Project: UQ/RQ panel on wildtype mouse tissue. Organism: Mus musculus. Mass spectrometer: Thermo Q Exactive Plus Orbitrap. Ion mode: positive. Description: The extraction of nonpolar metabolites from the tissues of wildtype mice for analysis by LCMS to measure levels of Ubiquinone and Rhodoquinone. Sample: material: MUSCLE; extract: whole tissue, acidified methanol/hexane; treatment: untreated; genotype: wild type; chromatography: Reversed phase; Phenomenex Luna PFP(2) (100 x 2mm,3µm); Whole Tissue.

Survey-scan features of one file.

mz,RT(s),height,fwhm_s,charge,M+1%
615.590,580,6.2e4,1,-,-
923.750,580,1.3e5,1,-,-
615.590,582,6.7e4,1,-,-
601.523,585,5.8e4,6,1,49
788.632,585,1.3e5,5,1,50
760.586,585,1.5e5,8,1,45
735.575,585,6.5e4,8,1,21
807.577,585,6.0e4,9,-,-
762.608,585,7.1e4,10,1,47
758.574,585,5.8e4,8,1,51
834.606,586,7.3e4,8,-,-
808.584,586,5.7e4,10,-,-
734.571,586,1.4e5,8,-,-
605.550,587,9.2e4,15,1,41
792.559,587,7.2e4,16,-,-
836.542,587,1.1e5,12,1,53
840.571,587,8.8e4,15,-,-
788.614,587,8.7e4,8,-,-
812.538,587,8.1e4,37,-,-
838.555,587,8.1e4,10,1,52
814.546,587,6.9e4,15,-,-
663.454,603,1.5e5,1,1,59
663.455,609,2.7e5,1,1,51
765.528,612,7.2e4,41,-,-
764.524,618,1.4e5,41,-,-
663.455,621,3.5e5,1,1,54
857.760,621,2.3e5,1,-,-
641.368,621,1.9e5,1,1,37
855.743,621,1.8e5,1,-,-
685.393,621,1.7e5,1,1,35
729.420,621,1.2e5,1,1,43
625.394,621,8.4e4,1,1,32
669.422,621,7.5e4,1,1,34
680.483,621,6.8e4,1,-,-
601.523,621,6.8e4,1,1,43
708.501,621,6.1e4,1,-,-
713.447,621,6.0e4,1,-,-
817.467,621,5.6e4,1,-,-
663.455,640,3.6e5,1,1,56
641.367,640,7.3e4,1,1,29
685.391,640,5.5e4,2,1,38
680.483,640,5.5e4,1,1,44
663.455,651,2.9e5,1,1,54
641.368,664,3.6e5,1,1,34
685.393,664,3.0e5,1,1,39
729.420,664,2.3e5,1,1,39
773.446,664,1.6e5,1,-,-
669.421,664,1.1e5,1,1,36
625.395,664,1.0e5,1,-,-
664.460,664,9.8e4,6,-,-
713.447,664,7.5e4,1,-,-
701.410,664,6.5e4,1,-,-
663.455,669,2.0e5,3,-,-
641.367,671,1.6e5,1,1,33
685.392,671,1.4e5,1,1,32
729.421,671,1.0e5,1,1,42
773.442,671,7.3e4,1,1,34
663.455,686,1.5e5,3,1,63
